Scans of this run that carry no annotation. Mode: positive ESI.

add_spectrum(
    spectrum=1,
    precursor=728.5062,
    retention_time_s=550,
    mz=np.array([725.505,725.840,726.174,726.511,726.842,728.506]),
    ab=np.array([87,100,67,33,15,59])
)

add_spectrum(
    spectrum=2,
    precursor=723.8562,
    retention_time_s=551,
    mz=np.array([175.132,186.127,371.246,389.256,409.270,409.775,438.291,447.295,467.314,467.812,496.341,505.344,524.339,563.381,599.443,621.424,622.430,679.471,720.480,721.992]),
    ab=np.array([55,62,68,92,77,61,82,100,77,55,78,82,53,66,52,95,53,63,62,61])
)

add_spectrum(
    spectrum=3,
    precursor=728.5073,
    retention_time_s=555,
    mz=np.array([725.507,725.840,726.174,726.507,726.841,728.505]),
    ab=np.array([87,100,67,36,13,84])
)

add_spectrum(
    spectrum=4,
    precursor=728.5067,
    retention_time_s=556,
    mz=np.array([725.505,725.841,726.175,726.510,726.841,728.507]),
    ab=np.array([75,100,61,34,12,51])
)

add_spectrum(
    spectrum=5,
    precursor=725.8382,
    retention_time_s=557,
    mz=np.array([226.952,233.177,337.107,380.250,389.253,409.274,409.772,438.295,447.293,467.316,496.330,496.838,505.337,525.356,525.857,583.908,621.429,661.450,679.465,723.411,723.506,725.840]),
    ab=np.array([1,1,1,1,1,1,1,1,2,2,1,1,1,1,1,1,2,1,1,2,16,100])
)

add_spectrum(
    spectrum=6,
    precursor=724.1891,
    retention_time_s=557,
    mz=np.array([115.079,117.091,157.106,175.135,226.951,337.108,380.250,389.256,409.272,438.294,438.796,447.300,467.316,496.840,505.337,525.356,563.372,679.471,680.481,720.472,721.496,722.505]),
    ab=np.array([39,38,39,62,42,51,42,61,83,77,48,64,100,41,76,64,41,45,40,43,67,44])
)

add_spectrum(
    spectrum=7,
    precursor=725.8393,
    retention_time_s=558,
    mz=np.array([117.091,233.180,313.205,331.212,351.226,389.257,409.272,438.295,438.792,447.296,467.314,467.813,496.338,496.833,505.339,525.353,563.382,583.397,621.427,679.467,723.507,725.840]),
    ab=np.array([1,1,1,1,1,2,2,2,1,2,2,1,1,1,1,1,1,1,1,1,13,100])
)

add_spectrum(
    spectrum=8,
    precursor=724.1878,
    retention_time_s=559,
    mz=np.array([233.177,351.225,380.251,380.752,389.254,409.276,438.293,438.797,447.293,467.312,467.815,496.341,496.844,525.364,554.378,583.400,621.413,679.467,680.468,721.504,722.492]),
    ab=np.array([37,42,47,45,53,100,73,43,73,63,33,71,34,36,58,59,38,47,33,92,40])
)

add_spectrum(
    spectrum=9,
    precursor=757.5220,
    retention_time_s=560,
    mz=np.array([184.073,226.951,352.898,447.297,563.383,726.182,754.516,754.551,755.567,757.528]),
    ab=np.array([4,3,2,2,2,3,5,5,13,100])
)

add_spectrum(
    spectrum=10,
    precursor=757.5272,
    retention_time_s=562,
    mz=np.array([117.091,158.963,184.078,216.925,226.953,447.305,457.324,563.384,725.844,737.819,738.159,754.514,754.556,754.999,755.500,755.571,757.528]),
    ab=np.array([1,1,1,1,2,1,1,1,1,1,1,2,3,1,3,5,100])
)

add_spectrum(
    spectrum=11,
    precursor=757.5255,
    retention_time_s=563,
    mz=np.array([175.133,184.071,226.952,389.253,447.297,457.313,505.336,563.387,621.426,737.521,754.511,754.565,755.575,757.527]),
    ab=np.array([1,1,1,1,1,1,1,1,1,1,1,1,2,100])
)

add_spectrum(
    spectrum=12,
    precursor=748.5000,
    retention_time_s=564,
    mz=np.array([117.091,186.127,389.256,447.301,505.345,563.379,621.429,679.461,723.476,725.506,725.840,726.173,726.509,726.843,737.513,745.531]),
    ab=np.array([7,4,9,5,5,6,8,7,4,97,100,64,45,19,7,9])
)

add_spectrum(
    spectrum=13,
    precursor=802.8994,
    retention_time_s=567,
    mz=np.array([184.075,186.124,215.149,226.953,233.180,409.261,467.308,496.331,525.866,583.395,612.436,736.536,791.550,799.509,799.594,800.531,800.604,800.846,801.199,802.896]),
    ab=np.array([3,4,2,3,2,3,3,2,3,3,2,4,2,4,9,4,4,4,6,100])
)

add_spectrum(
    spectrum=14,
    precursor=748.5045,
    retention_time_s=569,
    mz=np.array([117.091,226.955,389.255,563.387,621.432,722.818,725.505,725.839,726.174,726.512,726.841,727.167,744.848,745.189,745.537,746.198]),
    ab=np.array([9,6,7,4,4,5,95,100,67,35,20,8,6,16,8,4])
)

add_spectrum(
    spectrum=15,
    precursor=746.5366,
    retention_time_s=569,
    mz=np.array([115.075,117.092,226.949,389.257,723.156,725.507,725.839,726.173,726.510,726.844,743.005,743.504,744.009,744.188,744.482,744.531,744.856]),
    ab=np.array([4,5,5,5,4,81,100,65,29,12,5,8,6,6,5,7,8])
)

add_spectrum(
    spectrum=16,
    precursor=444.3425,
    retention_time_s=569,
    mz=np.array([90.976,107.967,226.952,442.445,444.340]),
    ab=np.array([12,15,18,70,100])
)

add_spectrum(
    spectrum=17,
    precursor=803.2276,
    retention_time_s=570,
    mz=np.array([226.952,265.966,409.268,438.292,467.315,467.811,486.263,496.345,501.349,502.266,525.864,737.510,799.546,800.522,800.588,800.858,801.200,801.537,801.601,803.231]),
    ab=np.array([2,2,2,2,3,2,2,3,2,2,2,2,2,4,3,4,4,9,3,100])
)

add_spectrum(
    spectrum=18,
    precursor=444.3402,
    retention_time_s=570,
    mz=np.array([240.916,389.176,442.388,442.444,444.340]),
    ab=np.array([20,13,13,74,100])
)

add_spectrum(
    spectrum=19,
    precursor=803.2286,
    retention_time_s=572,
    mz=np.array([226.956,351.229,380.244,409.268,438.289,438.790,447.300,525.355,583.896,663.470,725.836,726.176,737.521,786.518,799.615,800.183,800.542,800.863,801.195,801.539,803.228]),
    ab=np.array([2,2,2,2,2,2,2,2,2,2,2,2,2,2,2,2,4,3,3,12,100])
)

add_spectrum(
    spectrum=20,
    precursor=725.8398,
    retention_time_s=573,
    mz=np.array([117.092,175.133,186.124,389.252,409.269,409.770,438.291,438.793,447.296,467.311,496.335,496.833,505.333,525.360,554.380,563.378,621.424,679.464,722.819,723.152,723.485,725.840]),
    ab=np.array([1,1,1,1,1,1,1,1,1,2,2,1,1,2,1,1,1,1,1,1,1,100])
)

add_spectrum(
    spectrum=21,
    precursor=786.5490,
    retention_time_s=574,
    mz=np.array([186.123,226.952,337.107,389.256,398.884,447.295,466.861,488.843,505.338,534.844,540.788,556.831,717.508,718.511,719.538,726.518,783.541,783.602,783.873,784.229,784.598,786.548]),
    ab=np.array([1,1,1,1,1,1,1,1,1,1,1,1,8,3,1,1,2,4,2,1,2,100])
)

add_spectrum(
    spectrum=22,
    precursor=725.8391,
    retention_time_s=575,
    mz=np.array([117.091,175.133,331.214,351.229,380.251,409.270,409.772,438.292,447.297,467.314,467.820,496.337,505.336,525.354,525.859,554.375,563.383,621.419,679.463,723.146,723.483,725.839]),
    ab=np.array([1,1,1,1,1,1,1,1,1,2,1,2,1,1,1,1,1,1,1,1,1,100])
)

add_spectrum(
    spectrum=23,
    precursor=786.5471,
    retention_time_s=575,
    mz=np.array([99.083,157.124,175.134,226.952,233.175,447.297,563.379,621.428,717.513,718.521,719.524,783.607,783.877,784.036,784.219,784.436,784.518,784.600,786.548]),
    ab=np.array([1,1,1,1,1,1,1,1,3,1,1,3,1,1,1,1,1,2,100])
)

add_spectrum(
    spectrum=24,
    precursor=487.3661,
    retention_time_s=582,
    mz=np.array([158.964,184.891,216.925,226.953,240.921,485.351,487.363]),
    ab=np.array([4,4,10,9,10,9,100])
)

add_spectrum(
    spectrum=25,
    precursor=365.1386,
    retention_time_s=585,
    mz=np.array([90.976,105.033,158.964,161.020,163.080,184.890,226.954,243.102,365.139]),
    ab=np.array([71,7,56,9,6,11,17,6,100])
)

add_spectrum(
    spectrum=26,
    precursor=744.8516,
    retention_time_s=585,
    mz=np.array([226.953,265.963,678.605,725.504,725.841,726.176,726.514,726.849,741.588,742.162,742.501,742.591,742.826,743.170,744.853]),
    ab=np.array([9,4,10,87,100,64,29,14,21,8,16,8,10,5,65])
)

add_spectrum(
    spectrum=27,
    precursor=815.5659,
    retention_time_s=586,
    mz=np.array([226.952,447.298,505.345,563.384,678.616,679.459,726.168,791.196,812.583,815.571]),
    ab=np.array([1,1,1,1,1,1,1,1,1,100])
)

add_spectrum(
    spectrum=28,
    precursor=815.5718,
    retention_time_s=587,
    mz=np.array([117.092,175.134,186.126,216.928,226.955,337.107,389.254,447.295,505.340,563.386,621.430,678.603,679.467,725.840,790.858,791.195,795.548,813.204,813.496,815.569]),
    ab=np.array([1,1,1,1,1,1,1,1,1,1,1,1,1,1,1,1,1,1,1,100])
)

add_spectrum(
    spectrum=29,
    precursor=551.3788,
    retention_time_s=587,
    mz=np.array([158.963,337.114,551.375]),
    ab=np.array([6,5,100])
)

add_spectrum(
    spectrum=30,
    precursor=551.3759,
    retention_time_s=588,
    mz=np.array([158.964,226.957,240.919,337.101,338.108,548.404,549.397,549.505,551.375]),
    ab=np.array([5,5,9,4,6,4,5,6,100])
)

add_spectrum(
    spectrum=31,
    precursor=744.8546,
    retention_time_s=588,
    mz=np.array([226.951,265.966,678.599,725.506,725.839,726.174,726.509,726.843,741.589,742.166,742.493,742.591,742.826,744.855]),
    ab=np.array([7,4,6,100,78,51,27,8,15,7,7,9,4,89])
)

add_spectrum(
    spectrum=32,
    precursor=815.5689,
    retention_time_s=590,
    mz=np.array([117.091,157.120,175.134,186.125,226.953,337.112,389.252,447.297,505.335,563.376,621.428,679.469,790.858,795.552,815.570]),
    ab=np.array([1,1,1,1,1,1,1,1,1,1,1,1,1,1,100])
)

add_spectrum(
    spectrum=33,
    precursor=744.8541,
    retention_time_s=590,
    mz=np.array([226.953,265.966,389.259,467.319,678.608,679.451,698.468,725.401,725.506,725.740,725.840,726.034,726.174,726.509,726.846,741.592,742.488,742.601,742.831,744.851]),
    ab=np.array([7,4,3,3,6,3,3,3,60,3,61,3,40,19,7,17,4,6,3,100])
)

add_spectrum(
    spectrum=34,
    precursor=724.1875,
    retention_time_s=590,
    mz=np.array([186.126,226.951,409.269,438.297,447.295,467.313,496.336,505.340,525.869,554.886,583.388,621.422,667.798,679.471,720.490,720.532,720.842,721.535,722.155,722.490]),
    ab=np.array([25,25,51,52,34,43,62,33,26,26,32,27,28,35,50,100,25,75,41,97])
)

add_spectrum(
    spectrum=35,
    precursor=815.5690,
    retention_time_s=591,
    mz=np.array([117.091,226.952,447.296,505.335,563.383,815.569]),
    ab=np.array([1,1,1,1,1,100])
)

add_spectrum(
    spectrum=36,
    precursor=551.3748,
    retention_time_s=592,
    mz=np.array([142.938,222.904,338.108,549.505,551.376]),
    ab=np.array([6,3,4,4,100])
)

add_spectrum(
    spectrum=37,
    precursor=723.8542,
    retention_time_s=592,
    mz=np.array([117.091,226.954,380.251,389.254,409.272,409.768,438.294,467.316,467.816,496.336,505.338,525.352,554.381,657.451,679.465,698.135,720.147,720.521,720.825,721.522,721.581,722.163]),
    ab=np.array([40,46,68,60,56,55,91,85,47,71,66,49,47,36,52,37,39,100,49,76,37,44])
)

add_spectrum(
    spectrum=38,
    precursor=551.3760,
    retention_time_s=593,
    mz=np.array([142.940,158.962,240.921,548.519,549.358,549.486,551.377]),
    ab=np.array([9,4,5,4,3,3,100])
)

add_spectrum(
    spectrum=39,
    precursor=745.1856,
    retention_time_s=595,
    mz=np.array([226.954,265.965,362.932,438.296,447.302,467.314,469.325,496.337,641.448,678.601,679.474,725.505,725.842,726.177,726.510,726.843,737.525,741.518,741.587,742.599,743.570,745.188]),
    ab=np.array([2,1,1,3,1,2,1,2,1,1,1,19,26,12,7,2,1,2,3,2,2,100])
)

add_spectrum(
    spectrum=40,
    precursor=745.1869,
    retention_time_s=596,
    mz=np.array([158.964,226.953,265.964,409.272,438.290,447.302,496.332,496.827,525.357,679.468,725.504,725.744,725.837,726.178,726.505,726.845,737.516,741.495,741.586,742.515,742.599,745.187]),
    ab=np.array([1,2,2,2,1,2,2,1,1,1,12,1,18,9,4,2,1,1,2,1,3,100])
)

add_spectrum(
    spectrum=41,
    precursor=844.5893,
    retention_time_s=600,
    mz=np.array([215.147,226.954,389.259,447.295,505.342,563.381,621.421,737.497,841.594,841.923,842.154,842.257,842.594,842.928,844.591]),
    ab=np.array([1,2,1,1,1,1,1,1,10,17,1,12,10,3,100])
)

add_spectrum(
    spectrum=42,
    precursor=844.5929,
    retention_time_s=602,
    mz=np.array([99.080,117.090,186.125,226.954,447.296,505.345,563.390,679.465,737.506,795.551,841.590,841.809,841.925,842.262,842.352,842.509,842.590,842.924,844.591]),
    ab=np.array([1,1,1,1,1,1,1,1,1,1,7,1,8,9,1,1,4,2,100])
)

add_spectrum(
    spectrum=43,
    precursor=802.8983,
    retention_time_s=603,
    mz=np.array([226.952,247.831,409.276,410.276,438.284,467.314,496.344,554.378,554.878,583.405,744.854,745.185,745.520,745.869,781.183,781.524,781.844,800.360,800.532,800.881,801.198,802.897]),
    ab=np.array([6,1,2,2,2,2,2,2,2,2,6,9,5,2,2,1,2,2,2,2,2,100])
)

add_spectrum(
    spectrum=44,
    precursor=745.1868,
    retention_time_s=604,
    mz=np.array([117.093,226.955,351.226,409.273,438.295,447.297,467.314,496.336,496.834,505.335,525.357,554.370,563.375,621.418,679.469,725.509,725.839,726.174,726.509,737.507,742.524,745.187]),
    ab=np.array([1,1,1,1,1,1,2,2,1,1,1,1,1,1,1,2,3,1,1,1,1,100])
)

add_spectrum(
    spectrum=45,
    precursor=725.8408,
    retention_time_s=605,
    mz=np.array([117.089,175.135,216.922,226.952,252.874,320.873,389.251,409.267,496.824,679.456,702.808,722.157,722.488,722.829,722.888,723.158,723.491,723.577,724.155,725.838]),
    ab=np.array([1,1,2,4,1,1,1,2,2,2,1,2,4,5,2,2,3,2,2,100])
)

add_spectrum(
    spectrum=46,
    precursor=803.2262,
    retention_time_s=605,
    mz=np.array([158.967,226.954,362.932,380.252,409.277,438.292,438.799,496.336,525.357,525.849,554.371,555.376,744.853,745.188,745.517,745.862,781.177,795.548,800.545,800.870,801.555,803.228]),
    ab=np.array([2,7,1,2,2,2,2,1,2,1,2,1,5,7,5,2,1,2,4,1,2,100])
)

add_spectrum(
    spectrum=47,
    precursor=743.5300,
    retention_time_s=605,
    mz=np.array([226.952,265.963,351.223,389.258,409.270,438.296,438.791,447.299,467.314,496.332,496.836,505.333,525.361,554.372,612.421,621.423,679.456,725.499,725.837,726.172,737.509,741.506]),
    ab=np.array([85,58,33,44,36,73,39,76,75,87,35,37,55,64,34,43,45,100,77,63,52,56])
)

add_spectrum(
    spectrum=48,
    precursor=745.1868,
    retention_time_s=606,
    mz=np.array([117.089,226.953,380.249,389.251,409.272,409.773,438.291,438.796,467.311,467.815,496.335,496.834,525.352,554.383,679.465,725.504,725.838,726.178,726.509,737.510,742.515,745.186]),
    ab=np.array([1,1,1,1,2,1,1,1,1,1,1,1,1,1,1,2,1,1,1,1,1,100])
)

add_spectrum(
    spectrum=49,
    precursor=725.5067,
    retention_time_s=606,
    mz=np.array([158.967,216.925,226.953,252.879,320.866,388.852,389.254,409.275,525.357,679.480,702.805,703.148,703.460,707.814,722.154,722.485,722.614,722.818,723.153,723.499,723.567,725.505]),
    ab=np.array([2,5,6,2,2,2,2,3,2,2,2,2,2,2,8,17,2,7,5,4,3,100])
)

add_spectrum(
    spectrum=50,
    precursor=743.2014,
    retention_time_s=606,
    mz=np.array([158.966,226.951,233.175,265.964,380.249,409.271,438.292,447.296,467.314,467.817,496.335,496.836,525.359,525.852,554.376,679.465,725.504,725.843,739.998,740.256,740.496,741.510]),
    ab=np.array([44,81,52,45,51,86,100,85,75,69,65,56,59,57,55,64,97,51,81,60,48,62])
)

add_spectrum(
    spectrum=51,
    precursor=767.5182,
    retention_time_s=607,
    mz=np.array([158.967,226.953,362.928,744.851,745.188,745.522,745.857,746.187,746.517,746.859]),
    ab=np.array([6,23,6,81,100,74,45,19,5,4])
)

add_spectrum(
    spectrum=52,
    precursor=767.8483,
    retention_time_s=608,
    mz=np.array([158.965,226.952,362.932,744.852,745.187,745.521,745.856,746.185,746.527,764.533,765.032,765.526,766.181]),
    ab=np.array([5,25,7,99,100,64,32,20,7,5,5,5,12])
)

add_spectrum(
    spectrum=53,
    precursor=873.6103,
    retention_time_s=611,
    mz=np.array([158.963,186.129,226.952,265.963,362.929,505.341,679.471,737.508,871.615,873.612]),
    ab=np.array([1,1,7,2,2,2,1,1,1,100])
)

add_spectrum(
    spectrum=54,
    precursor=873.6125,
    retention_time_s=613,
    mz=np.array([117.094,157.104,157.124,158.965,186.125,226.953,265.960,362.928,389.257,409.293,430.923,447.296,505.347,621.426,679.464,737.510,744.852,795.547,871.597,871.650,873.612]),
    ab=np.array([1,1,1,1,1,3,1,1,1,1,1,1,1,1,1,1,1,1,1,1,100])
)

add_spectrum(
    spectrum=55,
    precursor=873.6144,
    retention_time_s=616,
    mz=np.array([117.094,157.103,175.132,186.125,226.954,244.167,265.962,362.934,389.253,447.294,505.344,621.427,679.464,737.509,873.612]),
    ab=np.array([1,1,1,1,2,1,1,1,1,1,1,1,1,1,100])
)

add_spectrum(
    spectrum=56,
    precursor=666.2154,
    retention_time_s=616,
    mz=np.array([158.965,216.921,226.951,265.963,644.109,644.429,644.756,651.953,663.108,663.468,663.569,663.783,664.113,664.453,664.681,666.214]),
    ab=np.array([19,11,56,12,6,9,5,5,5,89,8,34,29,36,12,100])
)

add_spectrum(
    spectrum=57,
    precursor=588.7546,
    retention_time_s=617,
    mz=np.array([90.979,129.988,158.964,216.926,226.951,322.871,331.212,371.240,447.298,505.334,585.412,585.737,586.512,586.576]),
    ab=np.array([48,54,100,69,88,44,44,45,48,75,46,88,55,69])
)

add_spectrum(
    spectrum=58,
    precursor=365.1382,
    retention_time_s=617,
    mz=np.array([90.977,158.965,161.020,226.953,243.100,363.215,365.139]),
    ab=np.array([74,58,6,15,8,4,100])
)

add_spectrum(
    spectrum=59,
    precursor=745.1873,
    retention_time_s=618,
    mz=np.array([226.951,380.248,409.272,438.292,438.796,447.297,467.313,496.329,525.356,621.428,679.470,737.509,745.187]),
    ab=np.array([1,1,1,1,1,1,1,1,1,1,1,1,100])
)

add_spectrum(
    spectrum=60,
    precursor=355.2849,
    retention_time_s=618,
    mz=np.array([80.947,90.975,158.966,217.085,355.285]),
    ab=np.array([11,9,4,5,100])
)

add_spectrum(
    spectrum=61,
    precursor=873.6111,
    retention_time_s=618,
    mz=np.array([158.959,226.951,233.172,265.966,362.927,505.344,563.384,621.416,679.469,795.558,873.612]),
    ab=np.array([1,3,1,1,1,1,1,1,1,1,100])
)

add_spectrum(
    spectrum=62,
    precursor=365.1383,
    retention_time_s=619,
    mz=np.array([90.976,158.965,161.017,184.890,226.953,243.100,365.140]),
    ab=np.array([73,38,4,3,23,5,100])
)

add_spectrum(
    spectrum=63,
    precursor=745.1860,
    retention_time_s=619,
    mz=np.array([380.247,389.252,409.268,438.291,447.299,467.313,467.812,471.345,496.335,496.835,525.356,525.854,554.375,583.399,679.463,737.508,741.830,745.186]),
    ab=np.array([1,1,1,1,1,1,1,1,1,1,1,1,1,1,1,1,1,100])
)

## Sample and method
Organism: Homo sapiens
Instrument: impact
Clinical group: type 1 diabetes
Method: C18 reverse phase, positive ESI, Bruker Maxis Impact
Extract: methanol-water (1:1)
Material: feces
Data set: SEED Grants - - Fecal
